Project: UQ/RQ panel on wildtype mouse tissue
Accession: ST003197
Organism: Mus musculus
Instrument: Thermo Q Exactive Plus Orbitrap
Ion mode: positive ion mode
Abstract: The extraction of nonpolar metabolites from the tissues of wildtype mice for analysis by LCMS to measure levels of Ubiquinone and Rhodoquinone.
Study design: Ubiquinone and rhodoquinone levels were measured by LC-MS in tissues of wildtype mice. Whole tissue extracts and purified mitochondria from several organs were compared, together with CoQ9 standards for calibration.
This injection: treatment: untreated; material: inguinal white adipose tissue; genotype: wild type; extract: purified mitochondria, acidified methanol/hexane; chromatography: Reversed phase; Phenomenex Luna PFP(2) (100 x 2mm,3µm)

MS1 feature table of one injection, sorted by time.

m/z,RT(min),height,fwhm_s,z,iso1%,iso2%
630.623,8.14,2.1e4,1,-,-,-
943.709,8.14,2.1e4,2,-,-,-
881.627,8.14,2.0e4,2,-,-,-
941.712,8.14,2.0e4,1,-,-,-
773.427,8.14,2.0e4,5,-,-,-
649.442,8.14,2.0e4,4,-,-,-
945.719,8.14,1.8e4,6,1,77,-
793.601,8.14,1.7e4,2,-,-,-
839.638,8.14,1.6e4,6,-,-,-
791.545,8.14,1.6e4,5,-,-,-
707.491,8.14,1.6e4,8,-,-,-
819.593,8.14,1.5e4,4,-,-,-
811.575,8.14,1.4e4,1,-,-,-
721.500,8.14,1.3e4,9,-,-,-
801.593,8.14,1.3e4,5,-,-,-
824.788,8.14,1.3e4,6,1,63,-
747.534,8.14,1.3e4,2,-,-,-
906.874,8.14,3.0e4,4,-,-,-
659.508,8.14,1.4e4,3,-,-,-
900.812,8.15,1.4e4,2,-,-,-
733.545,8.15,1.4e4,4,-,-,-
909.683,8.15,3.8e4,3,-,-,-
949.284,8.15,2.0e4,12,1,84,-
717.554,8.15,1.6e4,11,-,-,-
811.560,8.15,1.4e4,1,-,-,-
643.518,8.15,1.7e4,12,-,-,-
887.706,8.15,1.3e4,4,-,-,-
647.457,8.15,1.3e4,4,-,-,-
817.466,8.16,1.5e4,30,-,-,-
927.753,8.16,2.1e4,2,-,-,-
744.582,8.16,1.7e4,9,-,-,-
969.732,8.16,1.5e4,2,-,-,-
872.763,8.16,2.4e4,5,-,-,-
910.695,8.16,2.4e4,3,-,-,-
773.446,8.16,1.7e4,3,1,50,-
793.584,8.16,1.7e4,1,-,-,-
866.681,8.16,1.4e4,1,-,-,-
930.856,8.17,5.8e4,11,1,60,-
693.471,8.17,1.4e4,3,-,-,-
912.255,8.17,1.3e4,12,-,-,-
879.599,8.17,2.2e4,4,-,-,-
702.535,8.17,2.1e4,7,-,-,-
889.664,8.17,1.8e4,7,-,-,-
858.666,8.17,1.8e4,31,-,-,-
881.653,8.17,1.7e4,4,1,75,-
832.630,8.17,1.4e4,5,-,-,-
719.542,8.17,1.3e4,8,-,-,-
687.558,8.17,1.3e4,2,-,-,-
749.542,8.17,1.3e4,10,-,-,-
913.712,8.18,3.2e4,5,-,-,-
638.616,8.18,3.2e4,1,-,-,-
886.705,8.18,2.5e4,8,-,-,-
899.753,8.18,2.1e4,3,-,-,-
863.622,8.18,1.9e4,10,-,-,-
879.624,8.18,1.9e4,2,-,-,-
907.847,8.18,1.7e4,24,-,-,-
789.621,8.18,1.4e4,2,-,-,-
659.507,8.18,1.3e4,2,-,-,-
691.516,8.18,1.2e4,1,-,-,-
732.558,8.18,2.2e4,7,-,-,-
948.283,8.18,2.1e4,14,-,-,-
881.634,8.18,1.8e4,1,-,-,-
762.560,8.18,1.8e4,14,-,-,-
941.702,8.18,2.3e4,6,-,-,-
788.607,8.18,2.1e4,12,-,-,-
792.585,8.18,2.0e4,6,-,-,-
773.429,8.18,1.8e4,2,-,-,-
632.651,8.18,1.5e4,2,-,-,-
890.658,8.18,1.3e4,8,-,-,-
944.706,8.18,1.3e4,2,-,-,-
785.571,8.18,1.3e4,2,-,-,-
705.511,8.19,1.7e4,4,-,-,-
993.753,8.19,1.5e4,7,-,-,-
693.488,8.19,1.4e4,2,-,-,-
836.580,8.19,1.4e4,1,-,-,-
916.680,8.19,1.4e4,2,-,-,-
970.731,8.19,1.4e4,3,-,-,-
882.680,8.19,1.4e4,1,-,-,-
936.830,8.19,4.0e4,7,-,-,-
639.605,8.19,1.7e4,5,-,-,-
673.540,8.19,1.5e4,3,-,-,-
994.756,8.19,1.4e4,2,-,-,-
629.501,8.20,1.7e4,4,-,-,-
940.729,8.20,1.4e4,4,-,-,-
656.525,8.20,1.3e4,2,-,-,-
638.613,8.20,3.1e4,2,-,-,-
677.483,8.20,1.7e4,5,-,-,-
905.858,8.20,4.3e4,2,-,-,-
958.274,8.20,2.0e4,12,1,77,-
958.882,8.20,1.5e4,7,-,-,-
878.840,8.20,1.4e4,2,-,-,-
764.554,8.20,1.3e4,2,-,-,-
935.830,8.21,5.9e4,5,-,-,-
638.601,8.21,3.1e4,2,-,-,-
625.400,8.21,2.6e4,91,-,-,-
908.675,8.21,2.4e4,1,-,-,-
835.573,8.21,2.3e4,5,-,-,-
938.730,8.21,1.9e4,2,-,-,-
872.753,8.21,1.8e4,3,-,-,-
791.552,8.21,1.7e4,10,-,-,-
995.760,8.21,1.4e4,4,-,-,-
814.633,8.21,1.4e4,1,-,-,-
813.619,8.21,1.3e4,5,-,-,-
837.593,8.21,1.6e4,7,-,-,-
690.526,8.21,1.7e4,6,-,-,-
819.600,8.21,1.3e4,2,-,-,-
953.781,8.22,2.0e4,3,-,-,-
934.715,8.22,2.0e4,2,-,-,-
649.450,8.22,1.8e4,2,-,-,-
898.749,8.22,4.3e4,47,-,-,-
912.699,8.22,2.9e4,1,-,-,-
939.726,8.22,2.4e4,2,-,-,-
879.627,8.22,2.1e4,4,-,-,-
908.667,8.22,2.0e4,3,-,-,-
760.578,8.22,1.9e4,8,-,-,-
887.695,8.22,1.4e4,1,-,-,-
763.551,8.22,1.3e4,5,-,-,-
629.503,8.23,1.8e4,19,-,-,-
642.378,8.23,1.7e4,1,-,-,-
942.716,8.23,1.5e4,7,-,-,-
721.503,8.23,1.3e4,8,-,-,-
750.523,8.23,2.5e4,21,-,-,-
957.274,8.23,2.1e4,14,-,-,-
792.598,8.23,1.9e4,2,-,-,-
659.516,8.23,1.7e4,7,-,-,-
693.474,8.23,1.3e4,2,-,-,-
753.512,8.23,2.0e4,6,-,-,-
601.464,8.23,1.8e4,7,-,-,-
928.760,8.23,1.9e4,2,-,-,-
934.700,8.23,1.4e4,1,-,-,-
842.678,8.24,1.3e4,4,-,-,-
710.512,8.24,2.3e4,13,-,-,-
661.501,8.24,2.1e4,4,-,-,-
796.527,8.24,2.0e4,2,-,-,-
605.417,8.25,1.8e4,7,-,-,-
872.771,8.25,1.8e4,2,-,-,-
934.715,8.25,1.7e4,1,-,-,-
642.513,8.25,2.9e4,90,-,-,-
936.842,8.25,2.7e4,1,-,-,-
732.556,8.25,2.4e4,11,-,-,-
730.564,8.25,2.1e4,18,-,-,-
773.428,8.25,1.6e4,1,-,-,-
747.535,8.25,1.4e4,5,-,-,-
841.685,8.25,2.0e4,3,-,-,-
970.745,8.25,1.7e4,6,-,-,-
853.732,8.25,1.5e4,5,-,-,-
914.731,8.25,1.5e4,11,-,-,-
612.505,8.25,1.4e4,19,-,-,-
832.635,8.25,1.4e4,7,-,-,-
932.867,8.25,4.1e4,15,-,-,-
952.783,8.25,3.1e4,4,-,-,-
968.753,8.25,2.3e4,3,-,-,-
916.683,8.25,1.8e4,1,-,-,-
878.814,8.25,1.6e4,8,-,-,-
911.714,8.26,4.7e4,6,-,-,-
913.719,8.26,3.1e4,1,-,-,-
865.663,8.26,3.0e4,4,-,-,-
943.713,8.26,2.7e4,17,-,-,-
884.665,8.26,2.5e4,1,-,-,-
605.538,8.26,2.2e4,6,-,-,-
945.726,8.26,2.0e4,9,1,55,-
931.682,8.26,2.0e4,13,1,65,-
731.490,8.26,1.5e4,1,-,-,-
786.591,8.26,1.3e4,4,-,-,-
799.586,8.26,1.3e4,5,-,-,-
733.547,8.26,1.3e4,6,-,-,-
885.685,8.26,2.8e4,3,-,-,-
793.589,8.26,1.9e4,3,-,-,-
649.443,8.26,1.8e4,6,-,-,-
884.683,8.26,1.7e4,1,-,-,-
689.528,8.26,1.7e4,5,-,-,-
785.570,8.26,1.4e4,3,-,-,-
802.596,8.26,1.4e4,8,-,-,-
906.865,8.27,4.6e4,19,-,-,-
908.692,8.27,1.5e4,1,-,-,-
967.743,8.27,3.8e4,11,-,-,-
969.739,8.27,2.8e4,18,-,-,-
886.704,8.27,2.2e4,4,-,-,-
881.635,8.27,2.1e4,2,-,-,-
632.648,8.27,1.8e4,5,-,-,-
942.706,8.27,1.8e4,3,-,-,-
753.514,8.27,1.7e4,1,-,-,-
877.730,8.27,1.7e4,2,-,-,-
705.514,8.27,1.6e4,3,-,-,-
866.681,8.27,1.6e4,6,-,-,-
773.572,8.27,1.5e4,2,-,-,-
619.437,8.27,1.5e4,3,-,-,-
836.584,8.27,1.5e4,5,-,-,-
746.562,8.27,1.5e4,10,-,-,-
857.671,8.27,1.4e4,2,-,-,-
927.769,8.27,5.5e4,11,-,-,-
716.553,8.27,3.1e4,77,1,40,-
811.563,8.27,1.8e4,6,-,-,-
689.522,8.27,1.7e4,1,-,-,-
793.600,8.27,1.5e4,1,-,-,-
994.766,8.28,2.0e4,11,-,-,-
887.680,8.28,1.3e4,1,-,-,-
700.554,8.28,1.5e4,1,-,-,-
881.645,8.28,1.9e4,1,-,-,-
872.755,8.28,1.8e4,4,-,-,-
839.639,8.28,1.4e4,3,-,-,-
747.540,8.28,1.3e4,2,-,-,-
790.588,8.28,1.3e4,3,-,-,-
760.579,8.29,1.7e4,7,1,65,-
911.800,8.29,3.2e4,1,-,-,-
968.745,8.29,2.6e4,11,-,-,-
750.523,8.29,2.3e4,15,-,-,-
732.562,8.29,1.9e4,2,-,-,-
863.622,8.29,1.6e4,7,-,-,-
901.720,8.29,1.4e4,2,-,-,-
656.531,8.29,1.3e4,1,-,-,-
702.519,8.30,1.9e4,1,-,-,-
615.482,8.30,1.7e4,35,-,-,-
903.738,8.30,1.5e4,2,-,-,-
817.592,8.30,1.4e4,5,-,-,-
673.534,8.31,1.5e4,3,-,-,-
928.760,8.31,2.5e4,6,-,-,-
677.477,8.31,1.8e4,3,-,-,-
629.497,8.31,1.7e4,3,-,-,-
601.474,8.31,1.8e4,3,-,-,-
970.736,8.31,1.4e4,1,-,-,-
934.700,8.31,1.3e4,1,-,-,-
656.533,8.32,1.6e4,4,-,-,-
617.481,8.32,1.4e4,2,-,-,-
706.513,8.32,1.3e4,2,-,-,-
835.571,8.32,2.1e4,7,-,-,-
857.660,8.32,1.9e4,14,-,-,-
702.537,8.32,1.8e4,3,1,63,-
773.447,8.32,1.7e4,3,-,-,-
738.541,8.32,1.5e4,7,-,-,-
656.523,8.32,1.3e4,1,-,-,-
799.583,8.32,1.3e4,3,-,-,-
679.483,8.32,4.3e4,54,-,-,-
669.424,8.32,2.3e4,35,-,-,-
881.657,8.32,2.0e4,3,-,-,-
879.628,8.32,1.8e4,6,-,-,-
942.725,8.32,1.3e4,3,-,-,-
935.708,8.32,2.6e4,5,-,-,-
619.425,8.32,1.6e4,1,-,-,-
775.587,8.32,1.5e4,3,-,-,-
660.498,8.33,2.4e4,3,-,-,-
773.430,8.33,2.0e4,1,-,-,-
853.736,8.33,1.5e4,7,-,-,-
907.672,8.33,4.4e4,2,-,-,-
924.757,8.33,4.3e4,3,-,-,-
870.713,8.33,4.1e4,11,1,86,-
900.769,8.33,3.8e4,4,-,-,-
885.677,8.33,3.8e4,12,-,-,-
943.717,8.33,3.8e4,13,-,-,-
913.720,8.33,3.5e4,1,-,-,-
915.688,8.33,3.5e4,12,-,-,-
605.541,8.33,3.0e4,12,-,-,-
841.676,8.33,2.5e4,11,1,58,-
952.788,8.33,2.2e4,1,-,-,-
887.701,8.33,1.8e4,1,-,-,-
946.728,8.33,1.8e4,6,-,-,-
774.589,8.33,1.7e4,8,-,-,-
689.532,8.33,1.7e4,4,-,-,-
819.593,8.33,1.5e4,11,-,-,-
840.660,8.33,1.5e4,8,-,-,-
905.658,8.33,1.5e4,7,-,-,-
628.607,8.33,1.5e4,2,-,-,-
707.488,8.33,1.4e4,6,-,-,-
813.619,8.33,1.4e4,5,-,-,-
814.638,8.33,1.4e4,6,-,-,-
703.415,8.33,1.4e4,2,-,-,-
632.637,8.33,1.4e4,13,-,-,-
785.578,8.33,1.3e4,5,-,-,-
661.504,8.33,2.4e4,5,-,-,-
751.531,8.33,1.9e4,4,-,-,-
876.812,8.33,1.2e4,5,-,-,-
601.464,8.34,2.0e4,2,-,-,-
677.487,8.34,1.9e4,2,-,-,-
882.650,8.34,1.7e4,2,-,-,-
775.578,8.34,1.5e4,1,-,-,-
901.737,8.34,2.1e4,2,-,-,-
767.535,8.34,1.8e4,1,-,-,-
889.671,8.34,1.8e4,3,-,-,-
721.504,8.34,1.3e4,3,-,-,-
879.605,8.34,2.0e4,1,-,-,-
945.734,8.34,1.5e4,1,-,-,-
659.519,8.34,1.3e4,2,-,-,-
693.475,8.35,1.7e4,5,1,53,-
717.561,8.35,1.3e4,1,-,-,-
911.800,8.35,2.1e4,1,-,-,-
601.467,8.35,2.0e4,9,-,-,-
796.526,8.36,1.9e4,12,-,-,-
744.581,8.36,1.8e4,10,-,-,-
839.645,8.36,1.6e4,5,-,-,-
673.538,8.36,1.4e4,2,-,-,-
791.552,8.36,1.4e4,3,-,-,-
814.630,8.36,1.3e4,1,-,-,-
689.525,8.36,1.7e4,2,-,-,-
751.530,8.36,2.0e4,4,-,-,-
789.615,8.36,1.3e4,5,-,-,-
916.682,8.37,1.3e4,1,-,-,-
936.713,8.37,1.7e4,3,-,-,-
832.637,8.37,1.5e4,7,-,-,-
690.523,8.37,1.5e4,8,-,-,-
914.724,8.37,1.4e4,4,-,-,-
773.447,8.37,1.3e4,3,-,-,-
730.558,8.37,1.7e4,2,-,-,-
866.681,8.37,1.6e4,3,-,-,-
775.589,8.37,1.5e4,3,-,-,-
773.427,8.37,1.4e4,1,-,-,-
941.715,8.38,3.4e4,7,-,-,-
881.630,8.38,2.3e4,2,-,-,-
788.607,8.38,1.9e4,3,-,-,-
638.614,8.38,3.2e4,10,1,47,-
872.766,8.38,2.1e4,3,-,-,-
901.751,8.38,2.0e4,4,-,-,-
732.548,8.38,1.9e4,2,-,-,-
689.532,8.38,1.9e4,3,-,-,-
702.525,8.38,1.8e4,1,-,-,-
648.474,8.38,1.8e4,7,-,-,-
944.724,8.38,1.7e4,3,1,89,-
677.488,8.38,1.6e4,2,-,-,-
916.698,8.38,1.6e4,7,-,-,-
706.512,8.38,1.5e4,9,-,-,-
914.734,8.38,1.4e4,1,-,-,-
903.744,8.38,1.5e4,7,-,-,-
633.455,8.39,1.7e4,4,-,-,-
659.521,8.39,1.4e4,2,-,-,-
721.504,8.39,1.4e4,7,-,-,-
710.511,8.39,2.3e4,18,-,-,-
837.594,8.39,1.9e4,18,-,-,-
882.659,8.39,1.6e4,5,-,-,-
619.435,8.39,1.5e4,9,-,-,-
707.491,8.39,1.3e4,5,-,-,-
682.485,8.39,2.2e4,40,-,-,-
645.511,8.39,1.7e4,2,-,-,-
788.608,8.40,2.0e4,5,-,-,-
669.428,8.40,1.8e4,1,-,-,-
639.606,8.40,1.4e4,2,-,-,-
884.774,8.40,3.3e4,1,-,-,-
661.504,8.40,2.1e4,15,-,-,-
702.536,8.40,2.0e4,3,-,-,-
727.464,8.40,2.0e4,2,-,-,-
767.531,8.40,2.0e4,10,-,-,-
792.592,8.40,1.9e4,4,-,-,-
762.560,8.40,1.8e4,8,-,-,-
889.660,8.40,1.7e4,6,-,-,-
632.649,8.40,1.5e4,2,-,-,-
719.545,8.40,1.4e4,16,-,-,-
887.689,8.40,1.6e4,3,-,-,-
639.412,8.40,1.3e4,6,-,-,-
879.628,8.40,2.0e4,4,1,65,-
916.681,8.40,1.5e4,1,-,-,-
647.471,8.40,1.5e4,3,-,-,-
746.555,8.40,1.5e4,2,-,-,-
694.492,8.41,1.3e4,2,-,-,-
732.557,8.41,2.3e4,14,-,-,-
638.603,8.41,3.2e4,3,-,-,-
927.752,8.41,2.4e4,1,-,-,-
605.419,8.41,1.8e4,8,-,-,-
673.528,8.41,1.7e4,6,-,-,-
819.598,8.41,1.5e4,3,-,-,-
854.579,8.41,1.3e4,1,-,-,-
764.560,8.41,1.3e4,4,-,-,-
883.769,8.42,5.4e4,2,-,-,-
617.471,8.42,1.8e4,29,-,-,-
886.704,8.42,1.4e4,2,-,-,-
773.447,8.42,1.4e4,2,1,59,-
929.710,8.42,1.3e4,2,-,-,-
838.623,8.42,1.3e4,1,-,-,-
909.795,8.42,5.1e4,3,-,-,-
748.555,8.42,1.8e4,4,-,-,-
928.750,8.42,1.6e4,2,-,-,-
776.578,8.42,1.4e4,15,-,-,-
705.513,8.42,1.4e4,13,-,-,-
696.514,8.42,1.3e4,2,-,-,-
648.469,8.42,1.4e4,2,-,-,-
666.464,8.43,1.7e4,40,-,-,-
792.585,8.43,2.0e4,2,-,-,-
677.490,8.43,1.5e4,2,-,-,-
878.832,8.43,4.4e4,13,-,-,-
937.717,8.43,3.9e4,56,1,61,72
936.702,8.43,2.5e4,8,-,-,-
881.633,8.43,2.4e4,8,-,-,-
630.620,8.43,2.4e4,29,-,-,-
660.493,8.43,2.3e4,18,-,-,-
927.761,8.43,2.1e4,2,-,-,-
642.371,8.43,2.1e4,2,-,-,-
934.695,8.43,2.0e4,8,-,-,-
773.428,8.43,1.8e4,4,-,-,-
944.714,8.43,1.8e4,3,-,-,-
866.677,8.43,1.7e4,7,-,-,-
877.730,8.43,1.6e4,4,-,-,-
887.707,8.43,1.6e4,2,-,-,-
916.690,8.43,1.4e4,4,-,-,-
929.684,8.43,1.3e4,1,-,-,-
693.469,8.43,1.3e4,1,-,-,-
907.669,8.43,4.8e4,24,1,50,-
909.685,8.43,4.4e4,4,1,66,-
941.716,8.43,3.1e4,7,-,-,-
879.810,8.43,2.4e4,10,-,-,-
732.562,8.43,2.1e4,2,-,-,-
839.645,8.43,2.1e4,2,-,-,-
879.613,8.43,2.0e4,1,1,74,-
968.743,8.43,2.0e4,7,-,-,-
